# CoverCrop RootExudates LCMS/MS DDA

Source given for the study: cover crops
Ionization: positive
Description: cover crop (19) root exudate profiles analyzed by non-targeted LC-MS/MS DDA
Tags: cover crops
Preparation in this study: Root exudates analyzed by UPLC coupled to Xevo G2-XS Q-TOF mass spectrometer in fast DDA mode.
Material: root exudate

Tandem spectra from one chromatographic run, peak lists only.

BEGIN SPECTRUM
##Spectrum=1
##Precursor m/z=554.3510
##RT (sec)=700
Peak;Ion m/z;relative abundance [%]
1;527.321;100
2;472.969;72
3;359.223;68
4;398.346;63
5;169.194;58
6;479.292;58
7;327.200;51
8;111.127;49
9;537.313;47
10;185.041;46
11;231.103;42
12;195.143;37
13;324.890;37
14;340.116;37
15;351.145;37
16;481.334;37
17;97.010;35
18;194.112;35
END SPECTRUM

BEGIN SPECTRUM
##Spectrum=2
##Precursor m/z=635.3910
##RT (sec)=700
Peak;Ion m/z;relative abundance [%]
1;635.395;100
2;549.285;11
3;608.393;10
4;553.109;9
5;607.364;9
6;572.782;8
7;464.498;8
8;492.380;7
9;384.942;6
10;469.953;6
11;598.899;6
12;100.075;5
13;283.183;5
14;445.268;5
15;601.463;5
16;174.119;5
17;239.148;5
18;530.982;5
END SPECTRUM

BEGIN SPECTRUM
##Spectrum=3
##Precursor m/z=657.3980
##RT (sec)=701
Peak;Ion m/z;relative abundance [%]
1;657.392;100
2;291.131;47
3;89.064;34
4;459.280;33
5;269.196;29
6;286.113;29
7;598.890;21
8;618.849;19
9;393.819;18
10;409.354;18
11;533.302;18
12;208.037;17
13;133.086;16
14;291.817;16
15;528.213;16
16;592.874;16
17;146.089;16
18;427.201;16
END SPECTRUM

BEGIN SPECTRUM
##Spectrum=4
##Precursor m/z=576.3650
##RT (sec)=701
Peak;Ion m/z;relative abundance [%]
1;532.860;100
2;140.077;92
3;379.236;62
4;408.310;57
5;177.068;53
6;518.841;53
7;405.220;47
8;489.287;47
9;552.867;47
10;95.086;45
11;316.132;45
12;349.197;45
13;422.258;45
14;497.371;45
15;531.335;45
16;316.079;43
17;135.114;42
18;343.305;42
END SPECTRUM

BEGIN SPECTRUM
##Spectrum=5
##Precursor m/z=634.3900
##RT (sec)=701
Peak;Ion m/z;relative abundance [%]
1;327.664;100
2;281.171;94
3;302.020;80
4;349.207;76
5;403.256;68
6;548.842;62
7;591.875;50
8;592.392;50
9;226.956;48
10;527.846;48
11;341.188;44
12;606.392;44
13;319.102;42
14;429.320;42
15;524.671;42
16;590.445;42
17;598.907;42
18;117.092;40
END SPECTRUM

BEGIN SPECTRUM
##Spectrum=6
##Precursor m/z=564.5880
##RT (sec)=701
Peak;Ion m/z;relative abundance [%]
1;441.811;100
2;441.786;93
3;247.092;61
4;157.128;57
5;175.044;57
6;203.164;57
7;207.088;56
8;365.280;54
9;389.251;52
10;554.048;52
11;524.276;50
12;251.248;48
13;442.796;44
14;443.162;44
15;467.272;44
16;496.833;44
17;317.179;43
18;372.757;39
END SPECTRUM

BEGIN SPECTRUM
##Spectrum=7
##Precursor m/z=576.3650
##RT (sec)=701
Peak;Ion m/z;relative abundance [%]
1;495.122;100
2;248.977;43
3;261.054;42
4;565.687;38
5;547.867;37
6;465.973;35
7;536.966;34
8;242.203;31
9;249.119;31
END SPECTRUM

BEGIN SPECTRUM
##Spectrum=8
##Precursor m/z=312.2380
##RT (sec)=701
Peak;Ion m/z;relative abundance [%]
1;185.113;100
2;198.120;93
3;225.171;89
4;226.162;84
5;213.154;82
6;217.083;75
7;268.120;75
8;139.071;68
9;270.129;68
10;145.062;66
11;242.193;66
12;254.101;66
13;202.121;64
14;233.079;64
15;269.122;61
16;232.120;57
17;81.072;55
18;135.089;52
END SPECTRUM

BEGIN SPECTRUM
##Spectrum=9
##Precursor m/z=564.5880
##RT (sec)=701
Peak;Ion m/z;relative abundance [%]
1;442.800;100
2;81.071;88
3;487.317;73
4;543.355;73
5;246.087;68
6;157.124;66
7;361.222;61
8;523.304;61
9;251.157;59
10;319.173;59
11;175.139;56
12;296.900;56
13;376.262;54
14;117.084;51
15;233.229;51
16;254.825;51
17;365.394;51
18;442.826;51
END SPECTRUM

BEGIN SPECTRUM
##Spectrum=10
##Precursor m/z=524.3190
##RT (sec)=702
Peak;Ion m/z;relative abundance [%]
1;292.267;100
2;384.128;44
3;133.087;36
4;503.811;36
5;486.410;31
6;282.129;30
7;475.264;30
8;129.050;27
9;328.048;27
10;448.132;26
11;462.473;26
12;205.202;25
13;319.184;25
14;439.509;25
15;461.272;23
16;477.325;23
17;516.346;23
18;265.251;22
END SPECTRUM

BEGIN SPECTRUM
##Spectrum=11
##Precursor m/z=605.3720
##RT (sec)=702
Peak;Ion m/z;relative abundance [%]
1;605.375;100
2;184.121;20
3;427.211;18
4;524.166;15
5;310.076;14
6;465.406;14
7;233.139;12
8;547.337;10
9;480.564;10
10;594.100;10
11;157.122;10
12;321.244;10
13;553.327;10
14;315.176;9
15;315.161;9
16;395.656;9
17;402.328;9
18;564.268;9
END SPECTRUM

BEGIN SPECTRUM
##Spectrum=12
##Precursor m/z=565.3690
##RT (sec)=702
Peak;Ion m/z;relative abundance [%]
1;565.365;100
2;441.802;66
3;555.070;63
4;443.795;63
5;215.163;51
6;371.242;51
7;539.361;43
8;469.387;38
9;284.242;37
10;235.140;35
11;117.098;34
12;284.297;33
13;505.389;32
14;95.037;30
15;117.090;29
16;179.115;29
17;256.258;29
18;261.115;29
END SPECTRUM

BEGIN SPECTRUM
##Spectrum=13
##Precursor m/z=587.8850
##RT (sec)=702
Peak;Ion m/z;relative abundance [%]
1;448.786;100
2;462.787;94
3;157.131;91
4;535.807;89
5;115.068;86
6;530.703;86
7;107.973;71
8;157.122;71
9;231.188;69
10;81.040;66
11;372.253;63
12;138.964;60
13;164.992;60
14;195.131;60
15;283.274;60
16;469.352;60
17;555.125;60
18;117.095;57
END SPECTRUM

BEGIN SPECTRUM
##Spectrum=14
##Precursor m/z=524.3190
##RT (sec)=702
Peak;Ion m/z;relative abundance [%]
1;156.988;100
2;124.090;91
3;306.160;87
4;402.402;80
5;431.149;78
6;425.230;60
7;443.211;60
8;296.038;58
9;128.107;56
10;468.478;53
11;135.123;51
12;427.212;49
13;274.986;47
14;324.983;47
15;433.255;47
16;474.810;47
17;513.267;47
18;334.189;44
END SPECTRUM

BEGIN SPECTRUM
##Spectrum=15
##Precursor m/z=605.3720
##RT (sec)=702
Peak;Ion m/z;relative abundance [%]
1;605.375;100
2;404.400;11
3;115.089;8
4;226.962;6
5;407.254;6
6;564.202;5
7;577.361;5
8;224.938;4
9;355.242;4
10;130.062;4
11;293.233;4
12;265.062;3
13;487.328;3
14;544.148;3
15;560.304;3
16;438.212;3
17;503.328;3
18;560.373;3
END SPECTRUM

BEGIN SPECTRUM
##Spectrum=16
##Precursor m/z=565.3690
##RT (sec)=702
Peak;Ion m/z;relative abundance [%]
1;309.292;100
2;549.342;79
3;251.248;76
4;117.089;65
5;115.078;60
6;233.181;60
7;441.804;60
8;317.201;54
9;401.320;53
10;278.212;48
11;505.334;47
12;309.277;41
13;442.795;41
14;469.334;38
15;450.337;35
16;313.317;34
17;283.269;31
18;318.162;31
END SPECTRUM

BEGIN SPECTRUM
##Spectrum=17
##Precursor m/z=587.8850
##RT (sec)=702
Peak;Ion m/z;relative abundance [%]
1;576.713;100
2;117.091;34
3;305.248;30
4;282.184;27
5;469.356;26
6;195.048;25
7;232.099;23
8;582.028;23
9;228.156;21
10;283.272;18
11;117.065;17
12;173.125;16
13;383.877;16
14;313.294;15
15;371.239;15
16;522.341;15
17;554.866;15
18;232.902;14
END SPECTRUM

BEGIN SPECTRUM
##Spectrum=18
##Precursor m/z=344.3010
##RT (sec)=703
Peak;Ion m/z;relative abundance [%]
1;327.268;100
2;206.186;65
3;148.038;49
4;191.163;49
5;167.098;47
6;170.082;38
7;309.080;38
8;220.091;37
9;88.022;34
10;213.105;34
11;326.188;34
12;175.063;32
13;326.286;31
14;81.064;30
15;338.699;30
16;243.147;28
17;145.087;27
18;148.112;27
END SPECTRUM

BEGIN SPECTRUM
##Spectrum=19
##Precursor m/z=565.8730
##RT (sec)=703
Peak;Ion m/z;relative abundance [%]
1;531.344;100
2;465.244;84
3;355.195;80
4;89.063;66
5;393.267;60
6;369.721;56
7;362.128;54
8;423.201;50
9;243.121;48
10;283.253;48
11;337.303;48
12;189.159;46
13;321.254;42
14;358.182;42
15;476.281;42
16;491.328;42
17;81.033;40
18;215.065;40
END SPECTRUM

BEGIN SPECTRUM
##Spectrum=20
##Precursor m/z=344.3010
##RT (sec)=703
Peak;Ion m/z;relative abundance [%]
1;220.136;100
2;285.262;45
3;146.011;31
4;176.141;28
5;91.056;27
6;342.141;25
7;338.874;22
8;178.974;21
9;304.212;21
10;317.121;21
11;178.055;21
12;198.124;21
13;217.150;21
14;79.051;19
15;80.949;19
16;148.036;19
17;245.125;18
18;171.083;17
END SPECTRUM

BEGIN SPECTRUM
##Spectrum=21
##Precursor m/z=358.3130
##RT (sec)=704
Peak;Ion m/z;relative abundance [%]
1;175.058;100
2;161.046;52
3;319.054;51
4;203.092;48
5;317.208;39
6;341.233;39
7;339.014;37
8;340.314;37
9;340.263;33
10;316.079;32
11;322.248;32
12;256.994;31
13;271.160;29
14;319.021;29
15;123.034;28
16;149.096;28
17;302.217;28
18;317.294;28
END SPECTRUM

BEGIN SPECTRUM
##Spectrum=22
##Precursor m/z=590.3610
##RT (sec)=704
Peak;Ion m/z;relative abundance [%]
1;418.263;100
2;117.087;85
3;474.283;79
4;561.347;52
5;451.433;48
6;555.873;48
7;438.215;46
8;474.302;46
9;307.158;44
10;67.055;42
11;121.031;42
12;387.328;40
13;545.382;40
14;554.378;40
15;554.868;40
16;570.619;40
17;131.069;38
18;265.170;38
END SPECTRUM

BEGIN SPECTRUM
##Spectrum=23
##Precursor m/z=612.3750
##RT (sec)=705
Peak;Ion m/z;relative abundance [%]
1;407.916;100
2;403.658;61
3;284.266;52
4;273.191;50
5;283.049;50
6;391.228;48
7;80.951;42
8;586.331;37
9;287.217;34
10;414.927;32
11;435.259;32
12;491.228;32
13;585.974;32
14;550.056;31
15;554.354;31
16;571.372;31
17;572.174;31
18;118.973;29
END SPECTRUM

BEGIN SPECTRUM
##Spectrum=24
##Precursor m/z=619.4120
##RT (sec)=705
Peak;Ion m/z;relative abundance [%]
1;559.339;100
2;263.086;69
3;86.105;63
4;364.727;63
5;443.763;48
6;275.073;43
7;296.160;42
8;472.701;40
9;532.076;35
10;217.052;34
11;327.176;34
12;416.221;34
13;467.462;34
14;293.170;32
15;405.256;32
16;424.247;32
17;217.097;31
18;331.193;31
END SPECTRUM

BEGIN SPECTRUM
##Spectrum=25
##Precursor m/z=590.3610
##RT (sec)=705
Peak;Ion m/z;relative abundance [%]
1;554.370;100
2;117.094;82
3;409.211;77
4;572.375;61
5;276.108;54
6;492.356;49
7;139.077;47
8;323.712;40
9;329.875;40
10;562.345;40
11;572.331;40
12;452.045;39
13;554.441;39
14;199.058;37
15;111.082;35
16;251.000;35
17;291.224;35
18;371.018;35
END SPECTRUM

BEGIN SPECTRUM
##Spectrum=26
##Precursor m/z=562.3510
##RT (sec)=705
Peak;Ion m/z;relative abundance [%]
1;562.359;100
2;371.147;15
3;544.430;14
4;251.241;14
5;117.091;12
6;137.142;11
7;293.116;9
8;441.060;9
9;382.819;9
10;400.324;8
11;175.132;8
12;254.126;7
13;393.218;6
14;430.897;6
15;459.126;6
16;115.076;6
17;266.061;6
18;59.047;6
END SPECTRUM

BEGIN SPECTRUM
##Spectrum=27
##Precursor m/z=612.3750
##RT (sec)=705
Peak;Ion m/z;relative abundance [%]
1;384.249;100
2;418.781;100
3;491.251;79
4;599.293;79
5;554.909;76
6;554.362;73
7;205.082;70
8;207.022;70
9;263.085;70
10;387.224;70
11;542.352;67
12;176.024;64
13;285.175;64
14;545.395;64
15;236.141;61
16;280.194;61
17;528.284;61
18;593.360;61
END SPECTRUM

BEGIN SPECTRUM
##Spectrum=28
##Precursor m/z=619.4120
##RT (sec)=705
Peak;Ion m/z;relative abundance [%]
1;619.412;100
2;135.085;27
3;210.021;22
4;237.070;16
5;298.211;15
6;259.103;14
7;381.074;14
8;579.360;14
9;599.877;14
10;252.163;12
11;331.024;12
12;418.283;12
END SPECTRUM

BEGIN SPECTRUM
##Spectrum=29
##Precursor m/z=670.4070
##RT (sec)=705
Peak;Ion m/z;relative abundance [%]
1;554.369;100
2;284.267;91
3;283.266;77
4;554.856;72
5;622.906;68
6;581.287;57
7;551.518;49
8;603.557;47
9;204.139;45
10;435.778;42
11;651.080;42
12;409.121;40
13;177.115;38
14;360.247;38
15;629.245;38
16;543.286;36
17;623.356;36
18;648.429;36
END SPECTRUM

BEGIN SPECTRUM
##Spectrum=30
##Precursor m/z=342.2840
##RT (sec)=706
Peak;Ion m/z;relative abundance [%]
1;301.074;100
2;302.081;67
3;301.177;51
4;133.938;44
5;179.073;29
6;150.135;28
7;173.092;25
8;175.114;25
9;296.204;25
10;88.026;24
11;299.070;23
12;174.127;21
13;175.051;20
14;272.198;20
15;123.038;19
16;202.083;19
17;202.151;19
18;315.216;19
END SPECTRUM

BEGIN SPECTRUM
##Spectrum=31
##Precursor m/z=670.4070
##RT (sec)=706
Peak;Ion m/z;relative abundance [%]
1;670.412;100
2;283.271;10
3;212.145;5
4;554.874;5
5;622.419;5
6;554.369;4
7;588.973;4
8;583.708;4
9;454.985;4
10;607.446;4
11;496.316;3
12;572.277;3
13;587.302;3
14;630.390;3
15;661.408;3
16;314.085;3
17;308.858;3
18;555.380;3
END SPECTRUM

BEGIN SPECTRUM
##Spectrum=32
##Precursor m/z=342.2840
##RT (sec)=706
Peak;Ion m/z;relative abundance [%]
1;301.081;100
2;325.222;97
3;301.065;51
4;216.179;49
5;260.209;40
6;187.008;38
7;227.168;37
8;174.135;34
9;285.123;33
10;105.062;31
11;274.131;31
12;160.078;30
13;176.142;30
14;109.102;29
15;187.074;29
16;246.181;29
17;324.271;29
18;327.092;29
END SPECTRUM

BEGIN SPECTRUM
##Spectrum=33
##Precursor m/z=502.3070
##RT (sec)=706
Peak;Ion m/z;relative abundance [%]
1;277.183;100
2;295.169;96
3;271.177;61
4;362.184;61
5;358.239;57
6;481.798;49
7;239.120;45
8;359.186;45
9;295.142;43
10;247.034;41
11;279.186;39
12;445.286;39
13;123.015;37
14;417.187;37
15;485.332;37
END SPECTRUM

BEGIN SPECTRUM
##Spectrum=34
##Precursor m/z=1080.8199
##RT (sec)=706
Peak;Ion m/z;relative abundance [%]
1;1080.810;100
2;175.131;11
3;996.835;7
4;177.138;7
5;1039.453;6
6;59.041;5
7;1064.785;5
8;963.787;5
9;291.222;5
10;523.374;5
11;563.488;5
12;466.348;5
13;117.099;5
14;233.158;4
15;116.078;4
16;176.135;4
17;231.164;4
18;854.345;4
END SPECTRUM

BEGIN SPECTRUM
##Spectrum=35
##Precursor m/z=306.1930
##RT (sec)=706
Peak;Ion m/z;relative abundance [%]
1;249.144;100
2;95.086;71
3;144.024;66
4;153.118;63
5;235.142;63
6;91.058;58
7;208.118;58
8;288.237;58
9;107.048;52
10;225.073;37
11;169.099;35
12;187.087;35
13;223.147;33
14;276.137;30
15;277.174;30
16;291.195;30
17;276.174;29
18;173.112;28
END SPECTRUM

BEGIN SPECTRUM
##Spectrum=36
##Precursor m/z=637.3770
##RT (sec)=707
Peak;Ion m/z;relative abundance [%]
1;543.312;100
2;255.229;80
3;463.326;76
4;254.168;60
5;554.371;58
6;231.106;53
7;387.180;51
8;153.094;47
9;381.150;47
10;505.362;47
11;117.091;44
12;281.151;44
13;371.046;44
14;386.220;44
15;464.314;44
16;551.155;44
17;569.289;44
18;596.246;42
END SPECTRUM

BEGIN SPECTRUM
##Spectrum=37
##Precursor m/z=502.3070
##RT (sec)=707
Peak;Ion m/z;relative abundance [%]
1;461.271;100
2;469.266;92
3;195.922;81
4;320.267;76
5;194.043;70
6;445.199;70
7;89.062;68
8;461.305;68
9;486.112;68
10;230.157;65
11;421.138;65
12;123.942;62
13;237.171;62
14;141.094;59
15;277.162;59
16;237.148;57
17;274.095;57
18;453.366;57
END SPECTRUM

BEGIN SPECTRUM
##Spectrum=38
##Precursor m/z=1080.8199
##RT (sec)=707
Peak;Ion m/z;relative abundance [%]
1;1080.814;100
2;233.170;21
3;175.133;18
4;233.177;12
5;117.093;10
6;407.319;9
7;115.081;6
8;988.229;5
9;173.119;5
10;1023.865;5
11;99.080;5
12;728.582;5
13;291.200;4
14;407.301;4
15;639.145;4
16;1064.784;4
17;291.210;4
18;349.255;4
END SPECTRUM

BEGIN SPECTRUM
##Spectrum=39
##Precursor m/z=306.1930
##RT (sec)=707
Peak;Ion m/z;relative abundance [%]
1;265.199;100
2;306.192;92
3;249.155;55
4;222.131;45
5;290.112;45
6;81.069;38
7;278.098;38
8;106.072;37
9;165.080;37
10;276.170;37
11;276.180;37
12;266.249;35
13;235.138;34
14;83.089;32
15;264.083;32
16;205.019;31
17;208.112;31
18;209.121;31
END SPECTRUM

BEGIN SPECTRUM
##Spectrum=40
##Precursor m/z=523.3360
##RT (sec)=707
Peak;Ion m/z;relative abundance [%]
1;211.099;100
2;482.323;27
3;324.251;23
4;313.281;21
5;267.123;21
6;441.808;15
7;305.082;15
8;483.271;13
9;376.066;11
10;222.879;11
11;268.303;11
12;413.097;11
13;437.435;11
14;445.300;11
15;203.034;10
16;313.270;10
17;481.204;9
18;484.411;9
END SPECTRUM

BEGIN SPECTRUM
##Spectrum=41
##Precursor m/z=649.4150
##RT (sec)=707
Peak;Ion m/z;relative abundance [%]
1;649.421;100
2;362.782;7
3;224.126;6
4;375.955;3
5;172.061;3
6;89.065;3
7;291.185;3
8;551.346;3
9;461.310;3
10;609.868;3
11;294.107;3
12;595.324;2
13;612.360;2
14;175.997;2
15;386.890;2
16;363.190;2
17;369.190;2
18;303.194;2
END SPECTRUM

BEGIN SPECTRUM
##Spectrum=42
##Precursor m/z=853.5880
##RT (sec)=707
Peak;Ion m/z;relative abundance [%]
1;853.581;100
2;229.199;6
3;263.176;6
4;751.790;5
5;528.868;4
6;573.717;4
7;441.311;4
8;836.586;4
9;371.069;3
10;731.484;3
11;808.907;3
12;526.312;3
13;557.448;3
14;623.244;3
15;731.263;3
16;621.415;2
17;667.394;2
18;806.471;2
END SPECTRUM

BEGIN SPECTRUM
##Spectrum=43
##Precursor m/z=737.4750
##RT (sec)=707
Peak;Ion m/z;relative abundance [%]
1;737.484;100
2;699.317;6
3;169.039;6
4;521.822;5
5;364.935;5
6;505.081;5
7;320.160;5
8;527.360;4
9;222.992;4
10;655.998;3
11;672.549;3
12;217.179;3
13;579.838;3
14;702.421;3
15;654.972;3
16;681.342;3
17;722.915;3
18;270.247;3
END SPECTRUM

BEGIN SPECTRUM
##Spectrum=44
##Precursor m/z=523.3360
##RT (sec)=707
Peak;Ion m/z;relative abundance [%]
1;211.092;100
2;313.277;56
3;483.343;44
4;211.082;35
5;337.179;29
6;421.331;22
7;465.257;22
8;285.123;21
9;438.783;21
10;179.105;18
11;131.070;18
12;443.133;17
13;506.348;17
14;406.449;16
15;147.079;15
16;463.321;15
17;80.944;14
18;267.122;14
END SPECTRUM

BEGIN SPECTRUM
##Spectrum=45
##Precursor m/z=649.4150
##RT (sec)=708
Peak;Ion m/z;relative abundance [%]
1;265.266;100
2;613.403;77
3;604.408;71
4;379.129;51
5;614.833;51
6;250.194;49
7;245.241;39
8;189.064;38
9;198.861;38
10;175.135;36
11;482.264;36
12;647.913;36
13;367.020;30
14;435.336;30
15;518.809;30
16;413.211;29
17;450.087;29
18;480.963;29
END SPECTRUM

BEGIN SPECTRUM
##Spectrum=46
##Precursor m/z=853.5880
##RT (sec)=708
Peak;Ion m/z;relative abundance [%]
1;853.595;100
2;292.056;7
3;535.927;4
4;806.525;3
5;772.727;3
6;525.138;3
7;789.222;3
8;177.117;3
9;200.861;3
10;408.198;3
11;594.405;3
12;446.945;2
13;702.587;2
14;423.758;2
15;757.401;2
16;771.970;2
17;261.157;2
END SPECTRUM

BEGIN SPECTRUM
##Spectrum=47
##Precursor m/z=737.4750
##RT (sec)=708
Peak;Ion m/z;relative abundance [%]
1;575.014;100
2;544.215;73
3;698.142;73
4;514.281;71
5;597.642;71
6;691.445;63
7;358.114;61
8;696.972;59
9;347.174;51
10;496.816;51
11;707.376;51
12;360.155;49
13;625.105;49
14;689.427;49
15;435.177;46
16;696.415;46
17;153.090;44
18;293.870;44
END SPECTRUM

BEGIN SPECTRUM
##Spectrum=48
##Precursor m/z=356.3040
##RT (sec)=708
Peak;Ion m/z;relative abundance [%]
1;356.302;100
2;339.208;28
3;311.281;26
4;339.228;24
5;254.113;20
6;272.241;16
7;213.060;13
8;226.083;12
9;240.098;12
10;251.112;11
11;314.176;11
12;119.094;10
13;340.197;10
14;351.403;10
15;167.885;10
16;101.967;9
17;197.050;9
18;252.971;9
END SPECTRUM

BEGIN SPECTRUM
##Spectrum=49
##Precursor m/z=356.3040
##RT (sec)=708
Peak;Ion m/z;relative abundance [%]
1;156.064;100
2;339.221;93
3;315.163;65
4;158.113;64
5;227.081;52
6;297.138;51
7;297.243;48
8;229.124;44
9;173.053;43
10;186.099;43
11;306.137;43
12;105.069;40
13;213.159;39
14;310.170;34
15;270.129;32
16;163.078;31
17;163.057;30
18;177.147;30
END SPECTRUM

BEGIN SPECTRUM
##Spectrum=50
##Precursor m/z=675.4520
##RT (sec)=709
Peak;Ion m/z;relative abundance [%]
1;301.212;100
2;263.035;68
3;111.122;42
4;185.122;36
5;187.142;32
6;410.242;32
7;371.264;28
8;630.023;26
9;429.136;24
10;418.048;22
11;641.182;21
12;117.095;20
13;175.134;19
14;657.390;19
15;326.986;18
16;392.867;18
17;475.048;17
18;556.992;17
END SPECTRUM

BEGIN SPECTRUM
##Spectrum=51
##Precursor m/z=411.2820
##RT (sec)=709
Peak;Ion m/z;relative abundance [%]
1;393.394;100
2;81.074;83
3;359.246;83
4;267.189;74
5;371.235;70
6;129.069;57
7;239.145;57
8;151.153;51
9;330.854;45
10;380.191;45
11;256.309;43
12;197.127;41
13;242.177;41
14;371.003;41
15;220.959;40
16;371.280;40
17;394.396;40
18;107.963;38
END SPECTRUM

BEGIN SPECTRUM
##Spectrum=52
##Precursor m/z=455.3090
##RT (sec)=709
Peak;Ion m/z;relative abundance [%]
1;415.273;100
2;376.312;71
3;415.222;49
4;311.068;40
5;259.083;36
6;415.138;36
7;315.154;34
8;107.972;28
9;228.082;28
10;243.841;27
11;329.145;26
12;301.141;25
13;427.893;25
14;143.011;19
15;414.296;18
16;441.152;18
17;111.046;18
18;210.108;18
END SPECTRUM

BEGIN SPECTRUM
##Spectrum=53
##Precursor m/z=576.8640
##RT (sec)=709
Peak;Ion m/z;relative abundance [%]
1;239.095;100
2;464.275;85
3;349.257;77
4;525.832;64
5;297.112;62
6;364.355;62
7;452.308;57
8;513.223;53
9;164.927;51
10;382.258;49
11;389.208;47
12;557.350;47
13;297.241;45
14;489.162;43
15;499.301;43
16;571.308;43
17;103.077;40
18;259.041;40
END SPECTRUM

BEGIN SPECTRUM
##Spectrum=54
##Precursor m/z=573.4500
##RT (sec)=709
Peak;Ion m/z;relative abundance [%]
1;236.131;100
2;236.140;76
3;458.319;54
4;515.042;45
5;238.144;40
6;309.262;36
7;237.140;35
8;414.153;31
9;455.285;30
10;313.279;26
11;514.455;24
12;540.989;24
13;375.050;23
14;400.325;23
15;513.443;23
16;336.237;22
17;444.354;21
18;144.074;21
END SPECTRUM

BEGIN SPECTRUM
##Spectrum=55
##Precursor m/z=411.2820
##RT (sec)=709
Peak;Ion m/z;relative abundance [%]
1;119.084;100
2;297.045;90
3;371.237;78
4;279.177;75
5;186.052;67
6;394.105;59
7;243.059;55
8;355.216;53
9;129.032;51
10;207.114;51
11;307.024;51
12;117.966;49
13;371.159;49
14;156.076;43
15;203.177;43
16;393.303;43
17;135.117;41
18;240.064;41
END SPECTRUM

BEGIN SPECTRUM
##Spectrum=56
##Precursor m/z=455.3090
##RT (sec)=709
Peak;Ion m/z;relative abundance [%]
1;295.125;100
2;415.272;100
3;181.121;73
4;409.280;62
5;407.246;47
6;95.091;45
7;437.365;42
8;97.102;38
9;182.122;38
10;272.183;38
11;89.065;36
12;123.124;34
13;411.277;34
14;326.202;29
15;410.983;29
16;121.100;27
17;285.182;27
18;329.143;27
END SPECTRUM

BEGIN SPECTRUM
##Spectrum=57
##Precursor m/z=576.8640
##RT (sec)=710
Peak;Ion m/z;relative abundance [%]
1;292.195;100
2;517.340;64
3;406.229;60
4;554.356;60
5;241.202;55
6;432.947;52
7;189.126;48
8;296.240;48
9;131.068;45
10;228.928;45
11;505.313;45
12;519.242;45
13;532.175;45
14;211.093;43
END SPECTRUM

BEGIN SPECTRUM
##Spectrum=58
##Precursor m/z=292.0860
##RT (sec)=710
Peak;Ion m/z;relative abundance [%]
1;277.089;100
2;277.102;80
3;263.085;43
4;250.156;25
5;250.074;20
6;222.132;19
7;276.100;18
8;249.147;17
9;264.073;16
10;275.091;16
11;263.180;12
12;290.261;12
13;220.109;11
14;247.101;11
15;237.120;11
16;249.072;11
17;220.119;10
18;121.107;9
END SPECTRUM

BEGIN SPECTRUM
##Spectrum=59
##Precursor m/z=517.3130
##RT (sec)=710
Peak;Ion m/z;relative abundance [%]
1;417.807;100
2;313.284;95
3;345.100;82
4;341.116;75
5;445.230;75
6;483.797;72
7;233.155;62
8;389.213;60
9;346.845;57
10;478.184;57
11;201.056;55
12;397.383;55
13;471.289;52
14;499.192;50
15;370.191;47
16;474.402;47
17;284.930;45
18;402.093;45
END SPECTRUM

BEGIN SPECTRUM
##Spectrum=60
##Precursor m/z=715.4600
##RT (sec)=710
Peak;Ion m/z;relative abundance [%]
1;715.469;100
2;447.270;2
3;698.452;2
4;401.895;2
5;667.486;2
6;298.924;2
7;263.046;2
8;288.205;2
9;175.140;2
10;251.180;2
11;229.144;2
12;660.853;2
13;590.328;1
14;469.031;1
15;534.921;1
16;572.386;1
17;699.287;1
18;701.965;1
END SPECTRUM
